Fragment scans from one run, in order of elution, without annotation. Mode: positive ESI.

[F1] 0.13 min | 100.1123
x:100.1092 I:835, x:83.0839 I:807, x:55.0550 I:1000, x:53.0399 I:38

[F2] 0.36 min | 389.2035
x:389.2021 I:591, x:372.2296 I:58, x:371.1292 I:58, x:345.0180 I:30, x:344.9865 I:208, x:328.9677 I:47, x:306.9843 I:29, x:268.9974 I:165, x:262.9803 I:146, x:258.9651 I:39, x:253.0280 I:89, x:246.9552 I:73, x:186.9965 I:104, x:175.0327 I:47, x:104.9936 I:112, x:102.1278 I:44, x:88.1134 I:1000, x:88.0785 I:66

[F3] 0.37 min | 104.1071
x:104.1043 I:1000, x:60.0813 I:299, x:59.0736 I:28, x:58.0652 I:236

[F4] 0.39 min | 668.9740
x:668.9671 I:1000, x:586.9709 I:362, x:433.0022 I:551, x:422.9695 I:196, x:351.0061 I:53, x:268.9998 I:687, x:186.9949 I:439, x:104.9940 I:78

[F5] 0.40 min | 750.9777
x:750.9851 I:1000, x:669.0037 I:42, x:586.9850 I:78, x:586.9625 I:235, x:515.0156 I:202, x:514.9943 I:92, x:433.0004 I:433, x:351.0061 I:227, x:269.0004 I:521, x:186.9987 I:199, x:186.9862 I:44

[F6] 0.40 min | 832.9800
x:832.9778 I:1000, x:772.8654 I:245, x:668.9617 I:285, x:515.0145 I:450, x:432.9933 I:138, x:344.9834 I:41, x:268.9942 I:281, x:187.0016 I:121

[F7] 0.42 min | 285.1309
x:243.1377 I:43, x:225.0497 I:83, x:224.9761 I:21, x:202.9671 I:1000, x:202.1181 I:40, x:164.9246 I:294, x:135.0013 I:83, x:120.9664 I:436

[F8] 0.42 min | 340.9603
x:340.9613 I:577, x:258.9550 I:1000, x:117.0862 I:20, x:104.9916 I:188, x:99.0466 I:60

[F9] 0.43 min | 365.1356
x:365.1365 I:1000, x:324.0846 I:80, x:324.0623 I:281, x:324.0351 I:40, x:282.9510 I:262, x:245.0506 I:105, x:128.9519 I:126, x:88.1147 I:436, x:88.0751 I:84

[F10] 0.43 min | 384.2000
x:384.2005 I:1000, x:367.2632 I:92, x:342.9479 I:148, x:323.9799 I:86, x:298.9519 I:239, x:128.9576 I:36, x:128.9529 I:154, x:88.1134 I:75, x:62.9827 I:164

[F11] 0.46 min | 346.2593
x:346.2599 I:319, x:329.0048 I:1000, x:328.1145 I:90, x:302.0257 I:86, x:286.0664 I:63, x:252.9930 I:255, x:251.0002 I:78, x:196.0467 I:35, x:176.9907 I:148, x:174.9916 I:281, x:118.0864 I:197, x:113.0626 I:200, x:100.1141 I:185, x:100.0717 I:49, x:98.9842 I:423, x:58.0686 I:252, x:57.0388 I:37, x:55.0202 I:124

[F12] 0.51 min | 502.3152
x:502.3156 I:1000, x:415.2146 I:669, x:389.1918 I:84, x:119.0846 I:296, x:116.1451 I:138, x:116.1291 I:115, x:116.1071 I:500, x:100.1094 I:193, x:88.1122 I:409, x:88.0775 I:670

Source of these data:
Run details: material: lipid standards; run type: standard; method: reversed-phase LC-MS, positive mode, QTOF
Data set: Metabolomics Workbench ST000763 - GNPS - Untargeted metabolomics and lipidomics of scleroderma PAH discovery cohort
